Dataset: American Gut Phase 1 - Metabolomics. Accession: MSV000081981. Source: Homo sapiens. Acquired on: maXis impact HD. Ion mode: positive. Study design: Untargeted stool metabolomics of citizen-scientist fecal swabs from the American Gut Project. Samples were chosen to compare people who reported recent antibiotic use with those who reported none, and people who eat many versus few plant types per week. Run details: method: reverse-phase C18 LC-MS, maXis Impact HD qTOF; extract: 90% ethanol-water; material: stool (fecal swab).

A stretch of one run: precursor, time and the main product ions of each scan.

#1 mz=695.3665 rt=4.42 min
{208.097, 0.10}, {209.099, 0.02}, {252.123, 0.18}, {253.127, 0.04}, {264.124, 0.02}, {280.117, 1.00}, {281.121, 0.14}, {343.164, 0.23}, {344.167, 0.06}, {377.206, 0.04}, {387.186, 0.02}, {405.199, 0.16}, {406.207, 0.05}, {427.189, 0.06}, {428.190, 0.02}, {550.256, 0.02}, {552.262, 0.02}, {553.278, 0.04}, {571.280, 0.02}, {591.321, 0.03}, {677.354, 0.02}, {695.356, 0.02}

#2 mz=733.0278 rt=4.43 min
{89.058, 0.02}, {100.112, 0.70}, {111.074, 0.02}, {133.086, 0.02}, {188.109, 0.02}, {220.093, 0.02}, {254.152, 0.03}, {276.161, 0.02}, {290.107, 0.02}, {316.833, 0.03}, {339.086, 0.02}, {339.164, 0.02}, {372.822, 0.07}, {389.150, 0.02}, {399.122, 0.03}, {399.210, 0.02}, {438.697, 0.04}, {451.122, 0.02}, {473.305, 0.02}, {585.236, 0.02}, {657.993, 0.02}, {733.026, 1.00}

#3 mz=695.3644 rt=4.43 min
{208.099, 0.06}, {252.123, 0.15}, {253.131, 0.02}, {264.130, 0.02}, {280.117, 1.00}, {281.122, 0.12}, {301.154, 0.02}, {343.164, 0.22}, {344.171, 0.03}, {377.205, 0.03}, {387.190, 0.03}, {405.204, 0.15}, {427.185, 0.05}, {429.192, 0.02}, {467.238, 0.02}, {552.271, 0.03}, {570.287, 0.02}, {591.320, 0.03}, {592.326, 0.02}, {677.376, 0.02}, {678.362, 0.02}, {693.357, 0.02}

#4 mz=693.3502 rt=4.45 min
{162.095, 0.02}, {208.097, 0.13}, {252.123, 0.12}, {253.128, 0.02}, {280.118, 1.00}, {281.120, 0.12}, {282.126, 0.04}, {301.159, 0.01}, {343.165, 0.15}, {344.172, 0.05}, {375.197, 0.02}, {377.211, 0.02}, {385.175, 0.02}, {387.189, 0.03}, {403.187, 0.05}, {405.200, 0.11}, {427.185, 0.06}, {465.227, 0.02}, {552.273, 0.02}, {571.279, 0.02}, {589.300, 0.05}, {693.353, 0.03}

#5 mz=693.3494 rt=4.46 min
{162.087, 0.02}, {208.097, 0.09}, {252.122, 0.14}, {253.135, 0.05}, {264.121, 0.03}, {280.119, 1.00}, {281.120, 0.08}, {282.131, 0.04}, {283.140, 0.03}, {299.139, 0.04}, {343.166, 0.15}, {344.175, 0.04}, {367.166, 0.04}, {375.190, 0.04}, {383.166, 0.05}, {403.184, 0.09}, {405.201, 0.07}, {406.200, 0.05}, {427.190, 0.06}, {428.195, 0.03}, {550.259, 0.03}, {589.299, 0.04}

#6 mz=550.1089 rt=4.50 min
{86.095, 0.05}, {89.061, 0.02}, {100.112, 0.17}, {110.073, 0.01}, {133.084, 0.01}, {175.190, 0.01}, {177.034, 0.01}, {244.945, 0.01}, {246.925, 0.01}, {272.941, 0.07}, {353.246, 0.01}, {395.224, 0.03}, {413.236, 0.02}, {431.245, 0.02}, {449.259, 0.01}, {494.203, 0.01}, {499.273, 0.01}, {511.200, 0.04}, {529.218, 0.06}, {530.220, 0.03}, {547.328, 0.01}, {550.110, 1.00}

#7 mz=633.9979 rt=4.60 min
{102.067, 0.16}, {155.107, 0.09}, {159.109, 0.10}, {193.112, 0.09}, {222.895, 0.10}, {227.082, 0.09}, {241.098, 0.10}, {261.024, 0.09}, {292.084, 0.08}, {299.142, 0.18}, {301.157, 0.15}, {324.136, 0.09}, {345.144, 1.00}, {346.148, 0.18}, {359.180, 0.12}, {366.234, 0.18}, {372.820, 0.29}, {397.106, 0.08}, {593.353, 0.11}, {631.239, 0.13}, {632.238, 0.12}, {634.000, 0.29}

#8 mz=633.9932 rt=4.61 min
{129.099, 0.11}, {140.033, 0.11}, {153.044, 0.13}, {168.106, 0.13}, {199.075, 0.13}, {213.104, 0.14}, {217.144, 0.11}, {219.104, 0.14}, {238.961, 0.17}, {249.048, 0.16}, {282.100, 0.12}, {289.141, 0.18}, {345.135, 0.18}, {372.823, 0.82}, {375.954, 0.17}, {396.106, 0.11}, {525.758, 0.14}, {544.904, 0.16}, {577.243, 0.11}, {584.998, 0.13}, {632.239, 0.14}, {633.990, 1.00}

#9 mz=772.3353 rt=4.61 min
{128.042, 0.11}, {133.087, 0.15}, {155.091, 0.14}, {193.050, 0.18}, {227.184, 0.12}, {301.161, 0.13}, {302.168, 0.10}, {342.071, 0.14}, {385.088, 1.00}, {394.149, 0.09}, {429.110, 0.21}, {455.220, 0.09}, {517.251, 0.11}, {585.235, 0.11}, {612.292, 0.13}, {653.933, 0.12}, {656.309, 0.11}, {698.366, 0.11}, {705.129, 0.11}, {755.318, 0.23}, {769.489, 0.12}, {772.346, 0.31}

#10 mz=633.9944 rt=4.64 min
{80.057, 0.12}, {89.058, 0.17}, {102.063, 0.10}, {124.077, 0.10}, {131.049, 0.23}, {173.094, 0.12}, {175.035, 0.10}, {184.100, 0.10}, {208.096, 0.10}, {241.136, 0.10}, {247.145, 0.16}, {249.053, 0.24}, {257.126, 0.10}, {288.847, 0.11}, {297.126, 0.15}, {300.139, 0.13}, {372.822, 0.52}, {375.958, 0.13}, {386.893, 0.12}, {563.933, 0.10}, {597.381, 0.12}, {633.995, 1.00}

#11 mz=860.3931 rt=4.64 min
{133.083, 0.21}, {139.074, 0.10}, {146.093, 0.10}, {149.021, 0.14}, {193.049, 0.24}, {199.153, 0.10}, {231.166, 0.11}, {272.086, 0.10}, {283.016, 0.12}, {359.074, 0.11}, {385.095, 1.00}, {386.090, 0.28}, {429.118, 0.43}, {430.125, 0.30}, {494.269, 0.10}, {564.221, 0.13}, {567.669, 0.10}, {570.281, 0.10}, {647.983, 0.13}, {844.367, 0.16}, {857.466, 0.10}, {858.483, 0.11}

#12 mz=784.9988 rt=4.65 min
{100.112, 0.52}, {131.072, 0.08}, {137.099, 0.08}, {164.039, 0.07}, {202.133, 0.07}, {299.141, 0.10}, {313.250, 0.10}, {322.893, 0.07}, {429.121, 0.08}, {441.235, 0.09}, {505.254, 0.08}, {591.452, 0.06}, {622.318, 0.08}, {657.999, 1.00}, {659.007, 0.28}, {659.989, 0.08}, {676.027, 0.17}, {731.727, 0.15}, {747.265, 0.08}, {769.949, 0.07}, {779.997, 0.07}, {785.000, 0.36}
